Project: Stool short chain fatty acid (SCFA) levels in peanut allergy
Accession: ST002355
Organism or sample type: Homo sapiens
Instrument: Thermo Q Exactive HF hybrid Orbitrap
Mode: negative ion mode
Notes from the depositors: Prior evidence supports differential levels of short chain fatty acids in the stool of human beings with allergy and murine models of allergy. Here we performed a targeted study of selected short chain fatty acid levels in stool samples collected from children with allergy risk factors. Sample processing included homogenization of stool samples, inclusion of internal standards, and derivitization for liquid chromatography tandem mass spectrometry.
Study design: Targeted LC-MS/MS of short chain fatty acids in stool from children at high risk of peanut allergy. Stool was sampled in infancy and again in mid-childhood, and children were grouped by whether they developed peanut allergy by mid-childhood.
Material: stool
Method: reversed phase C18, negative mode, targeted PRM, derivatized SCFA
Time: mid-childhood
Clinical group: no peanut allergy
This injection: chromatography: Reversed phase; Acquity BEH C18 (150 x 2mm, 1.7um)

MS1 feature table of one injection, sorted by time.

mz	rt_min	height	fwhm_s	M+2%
216.0775	10.41	7.5e4	22	-
356.1480	10.41	7.1e4	18	-
329.1369	10.41	7.0e4	36	-
185.0656	10.41	6.9e4	31	-
358.1273	10.41	6.8e4	20	-
161.0559	10.41	6.5e4	6	-
165.0297	10.41	6.1e4	17	-
301.1168	10.41	5.7e4	19	-
344.1477	10.42	8.5e4	30	-
318.1213	10.42	8.1e4	24	-
180.0883	10.42	7.6e4	13	-
170.0352	10.42	7.5e4	18	-
200.0824	10.42	7.2e4	56	-
214.0923	10.42	7.1e4	5	-
218.0568	10.42	6.6e4	6	-
334.1170	10.42	6.2e4	6	-
229.0920	10.43	8.3e4	25	-
363.1327	10.43	7.5e4	50	-
189.0605	10.43	6.7e4	10	-
300.1103	10.43	6.6e4	14	-
299.1011	10.43	6.5e4	5	-
320.1372	10.43	6.5e4	11	-
161.0653	10.43	6.1e4	18	-
340.1529	10.43	6.0e4	9	-
281.0795	10.44	7.9e4	14	-
244.1030	10.44	7.6e4	4	-
303.1113	10.44	7.1e4	13	-
317.1269	10.44	7.0e4	10	-
268.1317	10.44	6.8e4	15	-
354.1435	10.44	6.5e4	14	-
198.0668	10.44	6.2e4	8	-
231.0631	10.45	6.5e4	17	-
163.0253	10.46	6.7e4	9	-
310.1166	10.47	6.3e4	5	-
313.1420	10.47	6.3e4	13	-
301.1419	10.47	6.2e4	7	-
319.1063	10.48	6.8e4	28	-
263.1151	10.48	5.8e4	10	-
242.0873	10.48	5.5e4	7	-
175.0506	10.48	5.4e4	8	-
274.1312	10.49	5.6e4	5	-
372.1430	10.49	5.0e4	9	-
252.0739	10.49	7.3e4	3	-
172.0720	10.49	6.6e4	5	-
307.1426	10.49	6.2e4	7	-
392.1593	10.49	6.2e4	10	-
153.0490	10.49	5.9e4	10	-
381.1431	10.49	5.6e4	3	-
201.0970	10.50	5.5e4	3	-
367.1275	10.51	7.7e4	19	-
281.0795	10.51	5.5e4	7	-
163.0982	10.52	5.1e4	2	-
305.1369	10.55	7.0e4	26	-
302.1259	10.55	5.8e4	5	-
185.0571	10.56	9.0e4	25	-
214.0923	10.56	5.8e4	4	-
248.9605	10.57	6.8e4	16	-
256.1030	10.57	6.2e4	5	-
279.1213	10.58	6.4e4	16	-
184.0277	10.58	5.7e4	11	-
151.0252	10.58	5.7e4	3	-
229.0498	10.58	5.7e4	6	-
160.9752	10.59	5.2e4	10	-
332.1377	10.59	5.1e4	6	-
173.0575	10.60	7.2e4	8	-
156.0769	10.60	6.2e4	12	-
340.1276	10.60	6.1e4	12	-
319.1425	10.60	6.0e4	12	-
291.1003	10.60	4.8e4	3	-
229.0921	10.60	7.6e4	7	-
255.1102	10.60	6.4e4	5	-
166.0249	10.60	5.2e4	8	-
245.0681	10.62	8.5e4	40	-
163.0252	10.62	5.5e4	3	-
290.1011	10.63	6.4e4	9	-
201.0525	10.63	6.2e4	6	-
345.1320	10.63	5.8e4	6	-
364.1281	10.63	5.6e4	5	-
320.1374	10.63	5.2e4	6	-
251.0900	10.63	5.5e4	3	-
308.1006	10.63	4.9e4	3	-
300.1104	10.64	7.7e4	15	-
268.1318	10.64	6.2e4	8	-
334.1270	10.64	6.2e4	3	-
348.1425	10.64	5.5e4	5	-
227.0573	10.64	5.1e4	11	-
275.0114	10.65	8.5e4	15	-
301.1419	10.65	5.8e4	17	-
168.0559	10.66	5.3e4	6	-
156.0405	10.68	1.1e5	13	-
185.0573	10.68	9.3e4	15	-
242.1159	10.68	8.3e4	35	-
202.0809	10.68	7.3e4	33	-
321.1317	10.68	6.9e4	43	-
198.0668	10.68	7.3e4	4	-
392.1594	10.68	6.3e4	10	-
226.0923	10.68	6.3e4	1	-
326.1878	10.69	6.1e4	2	-
350.1373	10.70	6.8e4	6	-
383.1590	10.70	6.1e4	5	-
360.1429	10.71	6.3e4	10	-
311.1012	10.71	6.3e4	9	-
173.0575	10.71	6.2e4	9	-
252.0739	10.71	6.1e4	7	-
265.1058	10.72	7.7e4	18	-
310.1167	10.72	7.5e4	14	-
334.1170	10.72	7.3e4	5	-
380.1592	10.72	7.1e4	18	-
214.0923	10.72	5.6e4	6	-
172.0720	10.72	5.5e4	3	-
291.1003	10.72	5.3e4	7	-
242.0872	10.72	5.3e4	2	-
205.0919	10.73	7.1e4	20	-
360.1330	10.74	6.7e4	7	-
255.1102	10.74	6.2e4	3	-
256.1032	10.75	8.1e4	13	-
163.0982	10.75	6.8e4	9	-
285.1219	10.75	5.0e4	5	-
269.0898	10.76	7.0e4	22	-
261.0742	10.76	5.5e4	5	-
198.0668	10.77	7.4e4	14	-
245.0681	10.77	6.2e4	9	-
263.0788	10.77	6.2e4	11	-
341.1117	10.77	5.6e4	9	-
221.0870	10.79	7.2e4	10	-
252.0739	10.79	6.3e4	5	-
185.0570	10.80	9.7e4	9	-
340.1528	10.80	7.6e4	16	-
268.1205	10.80	7.4e4	17	-
300.1103	10.80	7.1e4	7	-
177.0663	10.80	7.0e4	5	-
326.1010	10.80	6.8e4	13	-
354.1435	10.80	6.8e4	15	-
242.1159	10.80	6.8e4	3	-
329.1482	10.80	5.9e4	4	-
381.1432	10.80	5.9e4	14	-
281.0899	10.80	5.6e4	7	-
201.0525	10.80	5.6e4	5	-
334.1270	10.80	5.4e4	6	-
318.1215	10.81	6.7e4	9	-
349.1170	10.81	6.2e4	11	-
274.1311	10.81	5.9e4	18	-
275.0114	10.82	7.7e4	5	-
201.0969	10.82	6.7e4	16	-
367.1637	10.82	6.1e4	2	-
210.0517	10.83	5.8e4	6	-
281.0795	10.83	5.7e4	4	-
345.1320	10.85	7.3e4	2	-
310.1169	10.85	6.4e4	3	-
161.0653	10.85	5.6e4	10	-
248.9605	10.87	7.4e4	9	-
285.1221	10.87	5.5e4	7	-
175.0507	10.88	5.7e4	3	-
363.1435	10.88	5.0e4	5	-
301.1169	10.89	5.3e4	5	-
247.1027	10.89	5.3e4	5	-
392.1594	10.90	6.0e4	4	-
255.1102	10.91	6.2e4	5	-
168.0559	10.91	6.5e4	5	-
185.0572	10.94	9.8e4	6	-
177.0663	10.94	6.1e4	7	-
358.1272	10.95	6.1e4	3	-
